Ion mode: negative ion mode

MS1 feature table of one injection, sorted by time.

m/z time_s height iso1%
311.165 741 3.3e1 -
381.242 741 1.1e1 -
176.861 742 7.1e0 -
125.875 743 2.8e1 -
146.942 743 1.3e1 -
207.839 743 7.1e0 -
168.840 743 1.8e1 -
128.932 743 5.1e0 -
137.007 744 2.8e1 -
405.268 744 2.3e1 -
102.951 744 1.9e1 -
162.840 745 2.3e1 -
160.845 745 2.1e1 -
114.937 745 1.5e1 -
136.891 745 1.4e1 -
162.980 745 1.0e1 -
118.931 746 1.2e1 -
134.988 746 9.4e0 -
486.282 746 9.1e0 -
183.009 746 8.1e0 -
165.865 746 4.1e0 -
118.013 746 4.1e0 -
160.915 747 4.1e0 -
112.985 748 1.1e1 -
103.921 748 1.0e1 -
200.856 748 8.1e0 -
113.929 748 6.1e0 -
126.929 748 5.1e0 -
120.906 748 4.8e0 -
117.927 749 3.1e1 -
144.922 749 1.1e1 -
183.018 749 8.1e0 -
195.809 749 2.1e1 -
197.811 750 3.0e1 -
143.870 750 5.0e0 -
485.281 750 3.1e1 -
172.832 750 1.8e1 -
127.873 750 1.6e1 -
183.011 750 1.1e1 -
114.936 751 1.6e1 -
199.847 751 1.7e1 -
206.974 751 1.4e1 -
162.985 751 1.0e1 -
102.949 752 1.8e1 -
406.255 752 6.1e0 -
188.845 752 4.1e0 -
199.802 752 1.8e1 -
207.842 752 1.1e1 -
118.995 752 1.0e1 -
125.873 753 2.5e1 -
241.796 753 4.1e0 -
445.238 753 2.7e1 -
293.175 754 6.1e0 -
174.827 754 1.2e1 -
176.862 755 7.1e0 -
207.844 755 7.1e0 -
125.877 755 2.3e1 -
159.873 755 8.1e0 -
112.991 755 6.1e0 -
270.870 755 5.1e0 -
170.834 756 2.8e1 -
293.185 756 5.1e0 -
197.807 757 2.3e1 -
127.875 757 1.3e1 -
164.836 757 7.1e0 -
137.009 757 3.7e1 -
125.930 757 1.7e1 -
135.900 757 5.1e0 -
637.142 757 5.1e0 -
485.280 758 3.3e1 -
174.867 758 1.3e1 -
101.934 758 9.1e0 -
187.983 758 7.1e0 -
129.930 758 4.1e0 -
165.843 758 4.1e0 -
103.920 759 6.4e0 -
405.267 759 2.4e1 -
313.107 759 5.1e0 -
170.832 760 2.5e1 -
160.845 760 1.9e1 -
113.926 760 7.1e0 -
445.234 760 2.5e1 -
486.281 760 1.3e1 -
118.903 760 6.6e0 -
118.927 760 6.1e0 -
127.871 762 1.5e1 -
125.872 762 1.9e1 -
163.872 762 6.7e0 -
146.930 763 1.0e1 -
339.193 763 7.1e0 -
118.931 764 9.1e0 -
293.175 764 6.1e0 -
157.936 764 3.0e0 -
125.877 765 2.0e1 -
125.929 765 1.7e1 -
162.979 765 1.0e1 -
180.868 765 7.1e0 -
160.841 765 1.3e1 -
101.934 765 9.1e0 -
250.145 765 6.3e0 -
